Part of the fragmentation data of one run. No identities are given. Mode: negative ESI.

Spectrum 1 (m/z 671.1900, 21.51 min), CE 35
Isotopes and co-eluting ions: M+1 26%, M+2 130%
344.179,5  360.337,3  380.390,3  381.902,100  496.115,2
542.535,7  581.405,6  602.824,3  633.773,6  634.622,6
635.339,3  652.260,12

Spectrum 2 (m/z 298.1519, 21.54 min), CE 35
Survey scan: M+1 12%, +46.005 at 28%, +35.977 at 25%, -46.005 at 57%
146.981,2  186.052,5  240.124,3  252.104,100  254.244,6
255.157,3  280.083,3  281.187,4

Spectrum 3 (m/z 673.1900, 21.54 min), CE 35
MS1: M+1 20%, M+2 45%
348.048,3  381.951,36  383.123,5  384.105,100  466.128,4
492.793,5  560.251,2  634.689,2  636.802,6  655.524,4

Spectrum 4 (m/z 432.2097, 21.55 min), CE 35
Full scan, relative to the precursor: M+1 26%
164.872,10  209.052,27  301.348,11  304.264,25  328.211,13
335.329,10  342.108,48  342.943,16  360.353,9  364.094,49
364.869,14  373.821,36  386.124,10  396.052,84  397.115,18
402.075,15  403.776,9  413.778,34  414.393,100

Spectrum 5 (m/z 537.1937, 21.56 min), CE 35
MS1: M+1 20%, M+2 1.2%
202.082,2  219.985,15  220.849,8  226.188,2  316.095,3
344.059,3  345.008,16  345.940,15  356.378,2  370.416,2
418.720,4  436.208,79  437.259,100  446.778,3  447.652,18
491.993,4  493.558,4  499.678,2

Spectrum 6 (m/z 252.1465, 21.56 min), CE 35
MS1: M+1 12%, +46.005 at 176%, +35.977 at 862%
210.137,100  235.085,24

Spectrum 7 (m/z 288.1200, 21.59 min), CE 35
88.058,15  108.985,33  132.178,13  144.858,7  149.997,35
154.042,30  171.184,27  175.051,7  175.959,14  177.148,20
186.131,26  200.123,10  203.246,9  215.102,8  220.034,90
226.133,8  227.147,35  228.007,6  230.165,46  242.171,81
243.080,43  244.041,41  252.207,98  257.153,8  258.227,10
269.117,20  270.220,100

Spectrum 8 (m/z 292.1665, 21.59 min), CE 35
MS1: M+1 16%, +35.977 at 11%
103.037,3  144.126,100  145.064,43  147.022,42  156.127,2
163.968,42  180.098,3  200.177,5  202.024,10  232.190,5
242.137,6  244.026,6  246.217,2  248.225,57  275.250,37

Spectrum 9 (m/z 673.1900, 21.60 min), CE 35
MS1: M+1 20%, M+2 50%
381.972,23  383.994,100  427.154,4  432.978,12  451.667,3
541.889,2  549.121,4  554.634,3  581.471,4  583.375,2
605.201,15  626.179,3  626.910,9  635.013,2  637.331,10
655.601,11

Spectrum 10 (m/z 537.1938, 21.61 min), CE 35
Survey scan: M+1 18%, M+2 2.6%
185.048,3  219.040,2  220.002,9  220.988,6  226.144,2
227.085,4  317.199,2  344.952,16  346.054,13  388.265,3
419.148,3  436.211,66  437.188,100  446.766,3  447.724,10

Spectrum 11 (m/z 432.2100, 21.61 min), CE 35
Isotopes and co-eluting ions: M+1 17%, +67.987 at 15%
257.324,33  279.888,8  280.808,6  301.327,39  302.942,6
306.181,10  312.987,59  315.164,19  333.148,19  341.777,17
348.338,15  358.118,18  364.379,22  369.279,18  371.755,28
374.150,31  386.002,100  387.280,8  388.229,37  396.310,56
402.312,7  413.984,20

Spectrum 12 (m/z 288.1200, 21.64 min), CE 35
113.009,7  116.924,4  128.966,7  141.988,15  146.049,5
150.159,5  154.018,10  154.916,10  158.112,22  159.160,21
169.936,5  176.029,10  176.961,8  177.887,5  188.882,5
196.245,6  198.976,6  217.195,8  220.117,15  227.107,11
230.241,12  242.123,55  242.968,20  244.144,39  252.224,55
268.070,7  269.077,15  270.168,100

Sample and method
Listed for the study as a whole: food metagenome, blank sample
Acquired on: LTQ-FT (Thermo Fisher Scientific)
Sample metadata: organism: food metagenome; food: Cheese (Parmesan)
Project: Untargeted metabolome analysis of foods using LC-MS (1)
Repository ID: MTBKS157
